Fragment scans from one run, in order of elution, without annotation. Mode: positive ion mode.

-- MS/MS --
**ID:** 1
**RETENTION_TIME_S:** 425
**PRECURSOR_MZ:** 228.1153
# mz,abundance
209.1292,100

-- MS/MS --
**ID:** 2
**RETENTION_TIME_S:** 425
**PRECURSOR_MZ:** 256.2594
# mz,abundance
178.9950,5
210.1506,10
256.2633,100

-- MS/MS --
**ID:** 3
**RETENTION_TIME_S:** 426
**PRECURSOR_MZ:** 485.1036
# mz,abundance
107.9681,69
128.8475,21
218.1937,36
227.0647,92
242.1049,89
256.1144,57
272.7390,67
284.9837,68
336.8594,79
358.0067,62
367.8521,71
374.1111,44
375.1526,77
380.6918,31
402.9369,21
407.3407,51
420.6631,67
422.8647,100
438.0019,21
446.9001,98
465.2600,61
469.0762,89
482.9484,80
483.5205,23

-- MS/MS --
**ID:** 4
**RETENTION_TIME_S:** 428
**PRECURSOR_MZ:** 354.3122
# mz,abundance
77.0050,25
99.0621,41
113.0783,11
125.1312,10
143.1229,8
156.9856,3
159.1201,7
166.1650,7
168.0706,11
184.0801,12
228.1133,23
229.1296,9
251.2652,12
270.8568,10
288.9013,6
295.2815,25
297.1699,8
300.0343,8
303.3087,11
311.1884,10
313.2892,31
314.2967,9
315.2990,10
318.0091,9
330.6993,4
331.3011,100
331.3597,10
332.3092,25
333.3116,14
335.3150,3
336.2993,8
338.3398,7
352.3624,16

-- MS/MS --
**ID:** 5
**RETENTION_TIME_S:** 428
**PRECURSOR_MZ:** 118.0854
# mz,abundance
117.9340,11
117.9852,7
118.0861,100
118.1231,10

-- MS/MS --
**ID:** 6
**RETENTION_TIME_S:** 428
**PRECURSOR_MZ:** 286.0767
# mz,abundance
228.1187,100
230.1192,26
234.1662,20
264.8862,15
284.3304,16

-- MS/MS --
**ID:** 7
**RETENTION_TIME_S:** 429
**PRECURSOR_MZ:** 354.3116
# mz,abundance
89.0427,14
101.0444,9
107.9667,13
129.0728,9
131.0863,12
147.0846,21
150.0126,12
158.0989,7
168.2085,8
184.1665,11
192.8419,7
228.1219,17
251.2645,5
253.2917,8
265.2735,6
278.0695,6
278.7617,11
291.2293,8
293.2682,11
295.2841,26
296.2859,14
300.0318,7
313.2917,37
314.2898,11
318.0461,3
331.3018,100
331.9426,3
332.3054,53
334.9254,8
336.2785,10
338.3286,7
349.3113,12
352.3653,6

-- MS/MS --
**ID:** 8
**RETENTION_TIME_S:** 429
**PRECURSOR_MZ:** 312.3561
# mz,abundance
127.1586,13
156.1055,11
191.8788,12
228.1214,15
253.2838,10
295.2556,4
312.3605,100

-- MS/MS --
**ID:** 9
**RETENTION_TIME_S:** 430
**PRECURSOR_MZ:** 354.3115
# mz,abundance
113.0731,4
115.0837,7
129.0715,6
167.1149,7
172.1216,9
184.0916,6
211.1898,8
228.1219,13
231.2127,3
287.7832,2
295.2731,5
302.0395,6
313.2466,5
313.2972,23
313.7077,3
314.2897,7
315.2851,3
315.8451,4
316.0589,6
320.0262,5
326.0843,6
331.3035,100
331.3462,7
331.3860,4
331.8173,3
332.3040,24
333.2966,5
336.3032,4
337.3063,9
338.3390,6
349.3128,7

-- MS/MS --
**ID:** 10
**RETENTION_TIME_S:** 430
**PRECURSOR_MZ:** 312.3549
# mz,abundance
113.1328,99
164.8744,50
244.1294,74
310.3518,100

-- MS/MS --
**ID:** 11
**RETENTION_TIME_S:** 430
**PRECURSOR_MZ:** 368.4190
# mz,abundance
80.9468,9
241.9304,12
277.0334,5
284.2831,7
340.8657,6
352.1317,6
368.4243,100

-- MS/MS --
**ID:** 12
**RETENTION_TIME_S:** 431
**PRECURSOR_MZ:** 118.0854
# mz,abundance
95.6534,4
118.0875,100

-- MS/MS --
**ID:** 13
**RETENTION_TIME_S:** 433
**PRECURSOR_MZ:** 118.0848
# mz,abundance
96.6032,2
101.0373,2
108.0148,13
115.5253,13
118.0859,100

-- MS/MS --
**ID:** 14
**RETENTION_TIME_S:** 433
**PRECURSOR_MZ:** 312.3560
# mz,abundance
131.0899,70
141.1607,100
166.0700,82
244.2466,19
268.1259,55
270.0614,26
293.2802,72
308.9003,74

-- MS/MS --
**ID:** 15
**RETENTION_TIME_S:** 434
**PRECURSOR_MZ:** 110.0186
# mz,abundance
77.0199,27
87.0068,52
89.1148,5
110.0207,100

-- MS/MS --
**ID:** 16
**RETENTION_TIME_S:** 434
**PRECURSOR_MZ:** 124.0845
# mz,abundance
113.9628,29
124.0873,100

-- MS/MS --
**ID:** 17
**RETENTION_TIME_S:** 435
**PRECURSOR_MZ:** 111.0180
# mz,abundance
84.0728,11
87.0048,26
89.0011,60
98.0042,62
99.0102,81
99.9469,61
100.0108,100
111.0208,98

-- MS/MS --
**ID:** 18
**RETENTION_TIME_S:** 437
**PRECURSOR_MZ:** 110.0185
# mz,abundance
100.0930,25
110.0187,100

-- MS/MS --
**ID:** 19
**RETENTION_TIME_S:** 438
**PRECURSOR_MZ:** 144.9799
# mz,abundance
121.9658,100
127.9785,22
131.9664,28
131.9855,19
144.9817,100

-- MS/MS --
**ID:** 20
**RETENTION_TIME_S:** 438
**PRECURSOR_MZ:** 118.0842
# mz,abundance
90.9072,9
90.9385,10
118.0863,100

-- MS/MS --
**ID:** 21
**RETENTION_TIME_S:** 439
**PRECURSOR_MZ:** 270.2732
# mz,abundance
85.1023,73
95.0839,66
174.0425,100
186.9940,92
191.9632,46
253.1644,50
268.2715,48

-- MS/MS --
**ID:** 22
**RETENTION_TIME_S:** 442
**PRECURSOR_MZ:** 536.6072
# mz,abundance
95.0836,9
170.9025,3
229.0198,11
268.7519,3
296.3283,4
331.2596,4
362.9885,10
366.4140,8
372.1123,6
419.7459,10
447.7856,7
478.1148,16
533.6597,3
536.6127,100

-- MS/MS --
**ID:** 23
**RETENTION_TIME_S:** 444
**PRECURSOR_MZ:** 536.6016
# mz,abundance
202.1373,2
256.1031,8
265.0239,6
284.3337,10
288.9211,6
317.1869,2
417.2316,3
430.9588,2
441.8228,7
479.1160,5
497.0878,2
499.9590,3
521.2132,2
528.9216,7
536.6082,100

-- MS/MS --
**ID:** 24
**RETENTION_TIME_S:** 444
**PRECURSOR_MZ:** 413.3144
# mz,abundance
157.0806,23
158.8598,8
228.1234,100
237.9537,8
245.7829,21
300.9144,39
328.7372,37
331.0390,26
350.1383,35
353.3011,78
354.8145,33
376.9705,33
411.4677,26

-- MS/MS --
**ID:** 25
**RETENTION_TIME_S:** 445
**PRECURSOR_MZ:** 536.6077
# mz,abundance
229.1213,9
240.1150,5
241.9356,6
258.8151,6
372.2764,6
393.3753,1
456.9151,5
487.8695,1
491.0619,5
502.8656,3
536.6148,100

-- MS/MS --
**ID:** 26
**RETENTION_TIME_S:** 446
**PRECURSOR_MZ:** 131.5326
# mz,abundance
90.5058,30
99.5168,30
111.0209,100
126.9695,15

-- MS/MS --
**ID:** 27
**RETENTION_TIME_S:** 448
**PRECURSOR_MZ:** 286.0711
# mz,abundance
228.0992,15
228.1213,100
269.8994,10
278.7470,4
279.8865,16

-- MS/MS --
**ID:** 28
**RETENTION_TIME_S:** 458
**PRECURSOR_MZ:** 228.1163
# mz,abundance
145.9573,100
203.9717,57
211.1293,77

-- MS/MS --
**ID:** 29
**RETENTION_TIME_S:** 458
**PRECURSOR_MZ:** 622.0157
# mz,abundance
229.9350,24
243.9423,27
250.9152,69
274.9429,33
284.1031,34
289.9420,43
308.1029,21
334.0258,41
347.9518,10
351.9681,21
375.7826,45
393.9702,59
404.1679,40
414.0052,37
415.9768,51
420.1293,28
431.9040,40
457.9765,21
520.0025,19
521.8290,32
540.0167,61
558.0246,100
561.1310,41
604.8365,36

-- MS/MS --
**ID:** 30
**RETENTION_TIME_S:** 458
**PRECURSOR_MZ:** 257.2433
# mz,abundance
109.1046,100
201.0724,93
233.9043,86

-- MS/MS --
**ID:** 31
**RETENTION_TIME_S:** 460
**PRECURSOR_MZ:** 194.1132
# mz,abundance
135.0452,36
152.1162,100
153.9368,91
172.9775,54

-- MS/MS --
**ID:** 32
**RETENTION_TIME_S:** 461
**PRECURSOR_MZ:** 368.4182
# mz,abundance
80.9680,50
237.1001,51
286.0811,100
306.0855,80
330.2179,22
349.2693,81
366.1328,27

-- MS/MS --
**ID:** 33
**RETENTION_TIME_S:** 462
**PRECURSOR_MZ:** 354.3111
# mz,abundance
97.0477,5
97.1092,5
99.0653,3
101.0399,3
111.1081,4
125.1313,3
126.0794,4
127.0941,22
128.0989,4
129.0753,5
140.0864,9
147.0865,4
169.1409,3
198.1711,4
214.1789,8
228.1210,7
239.9527,6
253.2334,4
261.2151,3
293.2446,4
295.2817,3
300.0424,7
303.2551,3
305.2263,3
309.9981,4
311.2816,4
313.2940,31
315.2993,4
329.2775,3
331.3050,100
332.2979,18
333.3083,7
336.3254,3
341.0584,5
350.3183,4
352.3693,4

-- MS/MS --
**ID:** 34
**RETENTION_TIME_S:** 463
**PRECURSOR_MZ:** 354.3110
# mz,abundance
82.9489,4
85.0470,5
95.0136,3
99.0638,6
100.0665,5
101.0490,5
103.0556,6
113.0771,13
117.0708,6
118.0354,4
125.1297,6
129.0732,8
131.0887,4
140.0934,6
147.0903,5
156.1835,6
161.1074,7
251.2696,5
257.2181,7
260.0539,6
289.8533,4
292.3383,5
295.2776,17
302.0129,6
313.2912,35
314.2997,16
316.9215,4
331.0193,4
331.2154,3
331.3020,100
332.2742,7
332.3029,24
333.2615,4
333.3026,7
336.3076,5
349.3153,4

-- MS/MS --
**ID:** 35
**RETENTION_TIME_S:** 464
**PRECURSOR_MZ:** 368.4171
# mz,abundance
228.1205,100
286.0776,47
310.1541,54
321.9844,70
323.0430,41
324.3569,52
327.9038,16
331.1855,40
333.2750,28

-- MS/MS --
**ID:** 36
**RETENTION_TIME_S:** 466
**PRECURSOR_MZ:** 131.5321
# mz,abundance
84.9977,100
98.9647,64
111.0190,97
115.9595,76
118.9666,19
120.1175,14
126.9589,40

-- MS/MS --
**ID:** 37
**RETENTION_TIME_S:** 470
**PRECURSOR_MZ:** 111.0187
# mz,abundance
100.8529,100

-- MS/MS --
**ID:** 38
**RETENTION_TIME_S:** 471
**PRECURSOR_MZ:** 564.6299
# mz,abundance
144.1028,16
228.1237,100
267.2812,57
281.2962,55
298.3397,63
305.1781,15
310.3371,87
321.8223,40
371.2526,56
387.9199,32
396.8959,15
398.6712,54
399.3391,41
470.9557,58
490.7459,91
510.5636,27
519.3726,58
522.4021,87
528.8149,60
562.4978,63
562.6279,87
562.9943,37

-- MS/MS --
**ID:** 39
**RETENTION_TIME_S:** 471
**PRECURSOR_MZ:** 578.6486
# mz,abundance
213.8631,4
228.1181,4
250.0389,4
254.8239,10
263.1839,1
276.3236,1
278.8140,7
281.0589,6
287.0084,5
299.3418,6
304.6885,1
380.1732,3
412.0922,4
421.2216,4
433.2490,4
433.3215,3
501.7267,4
527.1208,3
534.8644,4
540.0361,4
552.1609,3
575.4224,4
576.6400,3
578.6559,100

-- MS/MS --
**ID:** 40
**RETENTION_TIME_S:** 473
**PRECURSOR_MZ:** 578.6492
# mz,abundance
151.0471,19
166.8715,29
228.1195,100
278.7945,33
281.0742,8
298.3420,72
305.9807,8
309.0804,24
311.2878,9
321.8943,17
324.3741,27
380.8288,9
424.7022,33
455.7612,15
477.8705,24
503.9672,17
522.0459,24
547.6182,8
576.6008,33
576.6493,16

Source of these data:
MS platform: maXis
Run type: blank
Title: skin swabs
